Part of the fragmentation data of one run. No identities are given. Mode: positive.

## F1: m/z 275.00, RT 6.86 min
85.0291 (Intensität 999),
143.9481 (Intensität 867),
257.0353 (Intensität 579)

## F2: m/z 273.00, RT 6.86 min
123.0459 (Intensität 999),
136.9982 (Intensität 141),
193.0203 (Intensität 167),
194.9982 (Intensität 168),
211.0286 (Intensität 523),
255.0308 (Intensität 767),
255.0691 (Intensität 767)

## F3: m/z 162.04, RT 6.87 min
70.0646 (Intensität 199),
73.0270 (Intensität 999),
91.0511 (Intensität 78),
116.0696 (Intensität 403),
131.0736 (Intensität 47),
134.0572 (Intensität 142),
144.0607 (Intensität 25)

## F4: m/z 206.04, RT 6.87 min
73.0261 (Intensität 749),
118.0694 (Intensität 952),
130.0736 (Intensität 999),
130.9274 (Intensität 250),
188.0750 (Intensität 901)

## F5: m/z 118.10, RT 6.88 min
55.9346 (Intensität 175),
56.9425 (Intensität 39),
58.0654 (Intensität 999),
59.0721 (Intensität 339),
71.9289 (Intensität 354),
72.9367 (Intensität 755),
76.9295 (Intensität 36),
76.9380 (Intensität 16),
89.9400 (Intensität 202)

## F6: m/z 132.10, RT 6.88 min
55.9330 (Intensität 44),
56.9348 (Intensität 19),
62.9284 (Intensität 139),
71.9317 (Intensität 78),
72.9279 (Intensität 57),
72.9370 (Intensität 333),
73.9420 (Intensität 122),
90.9026 (Intensität 999),
90.9394 (Intensität 191),
113.9529 (Intensität 27)

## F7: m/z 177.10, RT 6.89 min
55.9342 (Intensität 250),
65.0359 (Intensität 493),
72.9383 (Intensität 542),
91.0586 (Intensität 191),
93.0378 (Intensität 322),
94.8994 (Intensität 325),
96.9591 (Intensität 493),
117.9355 (Intensität 109),
121.0239 (Intensität 698),
131.0882 (Intensität 153),
135.9244 (Intensität 350),
149.0209 (Intensität 999)

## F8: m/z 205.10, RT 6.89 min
81.0667 (Intensität 552),
115.0531 (Intensität 247),
118.0679 (Intensität 999),
118.0794 (Intensität 500),
130.0639 (Intensität 699),
130.0792 (Intensität 524),
130.9298 (Intensität 877),
133.9129 (Intensität 177),
145.1045 (Intensität 554),
146.0600 (Intensität 555),
149.0253 (Intensität 748),
159.0733 (Intensität 386),
159.0840 (Intensität 386),
188.0702 (Intensität 420)

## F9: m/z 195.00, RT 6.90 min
77.0458 (Intensität 180),
91.0519 (Intensität 146),
95.0500 (Intensität 199),
108.0525 (Intensität 160),
136.0489 (Intensität 239),
144.8649 (Intensität 185),
153.0927 (Intensität 190),
163.0742 (Intensität 999),
177.0909 (Intensität 136)

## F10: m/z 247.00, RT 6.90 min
130.0636 (Intensität 999),
144.0759 (Intensität 16),
159.0971 (Intensität 77),
172.0742 (Intensität 314),
201.1069 (Intensität 77),
201.1379 (Intensität 57),
202.1467 (Intensität 58),
212.0849 (Intensität 39)

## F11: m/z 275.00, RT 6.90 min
121.0249 (Intensität 85),
126.9421 (Intensität 303),
127.0543 (Intensität 130),
149.0701 (Intensität 188),
257.0395 (Intensität 999),
257.0643 (Intensität 92),
257.1388 (Intensität 185)

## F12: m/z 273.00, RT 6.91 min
144.0446 (Intensität 498),
145.1054 (Intensität 999),
237.0343 (Intensität 319)

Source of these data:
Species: Mus musculus
Instrument: ABI Sciex 5600 TripleTOF
Study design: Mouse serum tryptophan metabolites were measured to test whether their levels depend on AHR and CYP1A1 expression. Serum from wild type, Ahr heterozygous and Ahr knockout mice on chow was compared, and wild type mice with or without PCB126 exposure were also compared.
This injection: material: serum; genotype: Ahr knockout (Ahr-/-); treatment: none (chow diet); chromatography: Reversed phase; ACQUITY UPLC BEH C18 (100 x 2.1mm,1.7um)
Study: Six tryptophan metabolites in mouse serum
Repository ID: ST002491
